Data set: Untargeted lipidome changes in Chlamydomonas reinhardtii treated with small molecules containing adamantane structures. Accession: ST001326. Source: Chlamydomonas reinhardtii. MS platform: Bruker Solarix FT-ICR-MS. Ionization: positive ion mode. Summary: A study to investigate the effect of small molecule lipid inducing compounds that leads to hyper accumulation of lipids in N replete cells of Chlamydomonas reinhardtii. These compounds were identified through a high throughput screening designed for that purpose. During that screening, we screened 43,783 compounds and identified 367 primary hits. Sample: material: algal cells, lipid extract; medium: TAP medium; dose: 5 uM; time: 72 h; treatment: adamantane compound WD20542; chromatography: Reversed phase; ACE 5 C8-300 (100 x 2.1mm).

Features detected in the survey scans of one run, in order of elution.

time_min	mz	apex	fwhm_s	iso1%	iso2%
23.76	1657.073	2.0e6	10	-	-
23.77	1645.864	4.9e6	9	-	-
23.77	768.562	4.3e6	11	-	-
23.77	1554.837	4.2e6	3	-	-
23.77	1809.654	3.1e6	15	132	-
23.77	1923.931	2.9e6	24	-	-
23.77	1088.403	2.5e6	15	-	-
23.77	1664.057	2.2e6	14	-	-
23.77	1814.082	1.8e6	13	-	-
23.78	750.513	6.8e6	14	-	-
23.78	1662.051	5.5e6	17	-	-
23.78	768.585	4.8e6	15	47	-
23.78	768.526	3.0e6	7	48	-
23.78	934.309	2.7e6	11	49	-
23.78	963.529	2.6e6	7	61	-
23.78	924.703	2.5e6	31	-	-
23.78	740.528	2.3e6	11	49	-
23.78	1483.869	2.1e6	17	-	-
23.79	446.767	7.7e6	22	63	-
23.79	1811.786	5.4e6	11	61	30
23.79	753.535	3.0e6	7	-	-
23.79	796.531	2.8e6	6	52	-
23.79	960.606	2.2e6	7	-	-
23.79	840.566	2.2e6	8	63	-
23.79	1658.079	1.9e6	9	-	-
23.79	735.556	1.9e6	5	-	-
23.80	1683.085	7.0e6	11	97	54
23.80	796.574	3.9e6	25	57	-
23.80	1777.733	3.8e6	4	-	-
23.80	1645.781	3.0e6	5	-	-
23.80	1811.657	2.9e6	15	60	-
23.80	960.534	1.9e6	13	-	-
23.80	578.494	1.8e6	16	-	-
23.81	917.463	6.0e6	31	-	-
23.81	1779.740	4.5e6	3	64	-
23.81	1663.055	3.6e6	17	-	-
23.82	1641.778	6.8e6	7	137	98
23.82	1780.994	6.5e6	15	42	-
23.82	442.735	4.5e6	15	56	-
23.82	1515.929	4.0e6	9	52	-
23.82	1673.021	2.9e6	9	-	-
23.82	885.317	2.5e6	13	67	-
23.82	754.597	2.3e6	15	-	-
23.82	749.516	2.3e6	12	-	-
23.82	960.638	2.1e6	13	-	-
23.82	1872.954	2.0e6	25	67	-
23.82	919.470	1.8e6	19	-	-
23.83	871.518	8.3e6	6	51	-
23.83	577.508	7.8e6	9	42	-
23.83	766.428	5.0e6	11	43	-
23.83	1644.535	2.9e6	19	108	73
23.83	442.752	2.9e6	13	56	-
23.84	1641.460	8.3e6	13	104	69
23.84	1786.587	6.4e6	7	-	-
23.84	752.477	5.3e6	15	48	-
23.84	1515.016	4.6e6	9	100	54
23.84	821.014	2.4e6	11	120	-
23.84	1769.994	2.4e6	9	108	90
23.84	458.745	1.9e6	32	68	-
23.84	383.248	1.9e6	11	-	-
23.86	1764.004	5.4e6	12	135	-
23.86	752.523	5.0e6	5	42	-
23.86	917.390	4.3e6	31	63	23
23.86	1778.377	3.5e6	14	79	46
23.86	1944.807	2.9e6	24	-	-
23.86	734.472	2.5e6	16	49	-
23.87	1644.783	4.8e6	7	-	-
23.87	918.465	4.2e6	30	-	-
23.87	918.526	3.2e6	9	39	-
23.87	1767.010	3.0e6	12	56	-
23.87	734.518	2.7e6	11	-	-
23.87	376.272	1.9e6	15	-	-
23.87	1172.617	1.9e6	41	-	-
23.87	1086.526	1.8e6	26	-	-
23.88	1641.736	5.5e6	5	-	-
23.88	1643.740	5.1e6	5	-	-
23.88	1667.989	2.1e6	14	-	-
23.89	1669.050	4.0e6	21	119	-
23.89	1777.374	2.6e6	14	-	-
23.89	1089.464	1.9e6	7	-	-
23.90	750.548	5.2e6	5	-	-
23.90	753.567	4.8e6	6	-	-
23.90	734.549	3.6e6	21	54	-
23.90	777.543	2.3e6	11	79	-
23.90	978.498	2.0e6	35	-	-
23.91	1087.305	3.0e6	44	76	-
23.92	297.838	3.1e6	38	-	-
23.93	1088.461	2.6e6	9	-	-
23.94	1791.990	2.7e6	23	-	-
23.94	645.778	2.5e6	6	-	-
23.94	893.174	2.4e6	29	147	-
23.96	297.845	4.9e6	36	54	-
23.96	615.233	1.8e6	31	-	-
23.97	892.357	6.3e6	16	-	-
23.97	894.242	3.5e6	15	-	-
23.97	446.225	3.4e6	15	-	-
23.97	1087.411	2.5e6	8	-	-
23.97	892.986	2.3e6	23	-	-
23.98	297.830	5.6e6	25	65	-
23.98	1784.964	5.2e6	12	-	-
23.98	897.492	4.2e6	17	-	-
23.98	223.381	3.3e6	35	-	-
23.98	1087.458	3.3e6	7	-	-
23.98	223.377	3.1e6	20	-	-
23.98	297.853	2.7e6	12	53	-
23.98	2233.673	2.5e6	7	-	-
23.98	951.468	2.2e6	19	-	-
23.98	1145.584	2.2e6	44	-	-
23.98	298.172	2.0e6	28	-	-
23.98	223.631	1.8e6	27	-	-
23.98	223.627	1.8e6	32	-	-
23.99	893.984	3.7e6	16	32	-
23.99	894.023	2.7e6	14	34	-
23.99	447.291	2.5e6	19	-	-
23.99	2233.151	2.3e6	9	-	-
23.99	951.571	2.2e6	41	-	-
23.99	893.025	2.1e6	13	-	-
24.00	893.872	5.4e6	18	34	-
24.00	892.867	3.8e6	17	-	-
24.00	645.984	2.4e6	7	-	-
24.00	1340.753	2.4e6	10	-	-
24.01	777.465	2.4e6	13	-	-
24.01	1483.861	2.0e6	5	109	-
24.02	1645.953	6.3e6	4	-	-
24.02	978.608	2.2e6	46	-	-
24.03	446.790	3.8e6	7	-	-
24.03	766.517	2.2e6	8	-	-
24.03	1622.901	2.1e6	7	129	80
24.04	1559.761	3.5e6	3	-	-
24.04	1555.185	2.2e6	9	-	-
24.04	1640.888	1.9e6	3	-	-
24.06	1651.916	1.9e6	3	-	-
24.07	776.587	6.9e6	33	54	-
24.07	1087.483	4.2e6	5	-	-
24.07	1669.061	2.9e6	9	-	-
24.08	2450.287	2.3e6	10	77	-
24.08	778.866	2.2e6	10	-	-
24.09	1785.634	8.0e6	5	140	-
24.10	664.428	7.2e6	5	-	-
24.10	776.564	6.6e6	11	-	-
24.10	1788.780	5.9e6	4	-	-
24.10	1556.206	4.4e6	11	97	64
24.10	777.865	4.0e6	11	94	-
24.10	1088.485	3.2e6	3	-	-
24.10	778.578	2.8e6	18	-	-
24.10	777.541	2.8e6	13	-	-
24.10	1556.543	2.4e6	11	78	-
24.10	1786.136	2.3e6	4	-	-
24.10	721.453	2.1e6	3	60	-
24.11	777.973	7.9e6	12	105	-
24.11	1645.062	7.0e6	9	-	-
24.11	1647.487	4.8e6	9	149	-
24.11	1555.104	3.0e6	5	-	-
24.11	331.703	2.0e6	13	53	-
24.11	680.376	2.0e6	11	-	-
24.12	663.355	6.3e6	12	47	-
24.12	680.438	5.5e6	7	56	-
24.12	778.097	4.7e6	10	101	-
24.12	1483.964	3.7e6	35	105	81
24.12	1642.722	2.7e6	11	-	-
24.12	748.417	2.3e6	13	-	-
24.12	1559.099	2.2e6	5	-	-
24.12	722.515	1.9e6	9	-	-
24.12	1645.797	1.9e6	14	-	-
24.12	518.763	1.8e6	9	116	-
24.13	721.492	5.6e6	10	65	21
24.13	1649.149	5.1e6	4	-	-
24.13	447.264	4.4e6	5	-	-
24.13	1597.000	3.0e6	9	110	-
24.13	824.671	2.4e6	7	70	-
24.13	1779.912	2.0e6	3	-	-
24.13	823.905	1.9e6	7	141	-
24.13	1622.756	1.8e6	5	104	77
24.13	684.160	1.8e6	11	-	-
24.14	1613.955	6.2e6	8	121	85
24.14	1601.909	4.4e6	8	117	73
24.14	1270.923	2.5e6	10	-	-
24.14	705.513	2.2e6	12	-	-
24.14	1297.866	2.1e6	7	-	-
24.14	939.350	2.0e6	10	79	-
24.14	1761.894	1.8e6	4	118	-
24.16	939.526	6.3e6	8	74	42
24.16	1434.980	6.0e6	8	97	45
24.16	575.495	4.3e6	7	41	-
24.16	961.539	3.7e6	8	-	-
24.16	1811.850	3.0e6	5	-	-
24.16	776.520	2.8e6	7	-	-
24.16	752.522	2.3e6	10	-	-
24.17	386.288	5.2e6	8	46	-
24.17	1509.976	4.9e6	12	105	83
24.17	386.278	4.7e6	7	41	-
24.17	1531.928	4.0e6	9	102	-
24.17	939.427	3.5e6	11	85	-
24.17	885.446	2.9e6	13	-	-
24.17	1526.622	2.5e6	7	92	-
24.17	1811.701	2.4e6	7	116	94
24.17	886.620	2.2e6	11	-	-
24.17	480.282	1.8e6	9	-	-
24.18	1410.933	5.9e6	8	99	58
24.18	748.488	3.9e6	7	66	-
